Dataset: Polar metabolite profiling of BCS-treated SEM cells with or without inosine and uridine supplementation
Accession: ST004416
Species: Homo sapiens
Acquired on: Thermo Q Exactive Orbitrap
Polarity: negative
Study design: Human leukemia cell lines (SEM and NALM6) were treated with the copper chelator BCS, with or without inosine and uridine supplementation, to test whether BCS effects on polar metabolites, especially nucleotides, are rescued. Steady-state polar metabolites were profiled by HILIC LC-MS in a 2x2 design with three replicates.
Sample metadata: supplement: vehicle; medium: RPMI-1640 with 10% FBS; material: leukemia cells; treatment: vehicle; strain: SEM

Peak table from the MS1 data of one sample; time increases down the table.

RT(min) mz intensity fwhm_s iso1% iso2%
9.86 248.973 1.4e5 20 - -
9.86 321.063 1.2e5 6 - -
9.86 215.033 1.1e5 15 - -
9.86 463.053 1.1e5 13 - -
9.86 229.036 1.1e5 29 - -
9.86 174.966 9.0e4 15 - -
9.86 445.052 8.3e4 9 - -
9.86 365.018 8.3e4 12 - -
9.86 405.048 7.7e4 14 - -
9.88 88.988 4.6e5 7 - -
9.88 467.084 3.3e5 13 - -
9.88 395.062 2.8e5 14 - -
9.88 125.026 2.5e5 17 - -
9.88 96.977 1.7e5 60 - -
9.88 315.016 1.6e5 10 - -
9.88 465.069 1.3e5 15 - -
9.88 345.058 1.2e5 13 - -
9.88 140.037 1.1e5 28 - -
9.88 421.042 9.6e4 9 - -
9.88 349.040 8.5e4 20 - -
9.88 466.088 7.4e4 9 - -
9.90 168.992 7.4e5 10 - -
9.90 174.013 2.6e5 21 - -
9.90 373.022 2.2e5 10 - -
9.90 159.031 2.0e5 26 - -
9.90 359.006 1.9e5 9 - -
9.90 507.043 1.8e5 7 - -
9.90 509.059 1.5e5 17 - -
9.90 281.051 1.4e5 28 - -
9.90 406.043 1.1e5 23 - -
9.90 170.010 1.1e5 30 - -
9.90 188.982 8.7e4 15 - -
9.90 154.949 7.2e4 8 - -
9.90 381.104 6.6e4 7 - -
9.92 365.036 1.3e6 10 14 -
9.92 323.062 1.2e6 40 16 -
9.92 321.046 1.2e6 13 15 -
9.92 303.036 7.1e5 22 - -
9.92 521.058 2.6e5 15 - -
9.92 578.959 1.9e5 13 - -
9.92 579.101 1.8e5 10 - -
9.92 171.031 1.8e5 19 - -
9.92 213.041 1.1e5 9 - -
9.92 382.965 1.0e5 9 - -
9.92 491.048 9.9e4 14 - -
9.92 479.048 8.9e4 13 - -
9.92 215.020 8.2e4 16 - -
9.92 199.025 8.1e4 17 - -
9.92 382.069 7.8e4 12 - -
9.94 295.885 3.2e5 27 - -
9.94 166.055 2.8e5 52 - -
9.94 461.057 2.6e5 19 - -
9.94 458.902 1.5e5 29 - -
9.94 564.962 1.1e5 8 - -
9.94 417.067 9.4e4 10 - -
9.94 394.067 8.8e4 10 - -
9.94 426.981 8.5e4 9 - -
9.94 115.041 7.4e4 23 - -
9.96 389.017 6.1e5 9 15 -
9.96 537.053 4.8e5 9 - -
9.96 539.069 3.0e5 15 - -
9.96 409.031 2.5e5 7 - -
9.96 297.883 2.4e5 24 - -
9.96 427.042 2.3e5 7 - -
9.96 388.021 1.8e5 9 - -
9.96 307.030 1.3e5 23 - -
9.98 257.030 2.1e5 12 - -
9.98 100.986 1.7e5 46 - -
9.98 326.973 1.5e5 15 - -
9.98 536.056 1.4e5 6 - -
9.98 195.031 9.0e4 6 - -
10.00 81.046 1.1e5 48 - -
10.02 155.000 6.1e5 10 - -
10.02 480.982 2.5e5 16 - -
10.02 289.033 2.1e5 14 - -
10.04 477.069 1.6e5 22 - -
10.04 531.083 1.5e5 17 - -
10.06 459.001 7.8e5 9 - -
10.06 426.030 7.5e5 8 - -
10.06 217.036 6.4e5 20 - -
10.06 452.992 4.2e5 15 - -
10.06 273.025 3.1e5 27 - -
10.08 135.072 1.4e6 13 - -
10.08 157.013 8.6e5 49 - -
10.08 135.040 7.2e5 21 - -
10.08 135.021 6.3e5 20 - -
10.08 423.060 5.7e5 27 - -
10.08 423.250 4.6e5 17 - -
10.08 422.056 3.5e5 7 - -
10.08 332.062 3.2e5 14 - -
10.08 249.062 2.9e5 13 - -
10.08 598.103 1.8e5 22 - -
10.09 228.997 1.3e6 50 - -
10.09 795.056 2.0e5 12 - -
10.09 439.054 1.7e5 8 - -
10.09 74.001 1.3e5 19 - -
10.11 423.052 1.5e6 28 - -
10.11 534.969 1.1e6 14 28 -
10.11 423.046 1.1e6 26 - -
10.11 72.993 9.3e5 17 - -
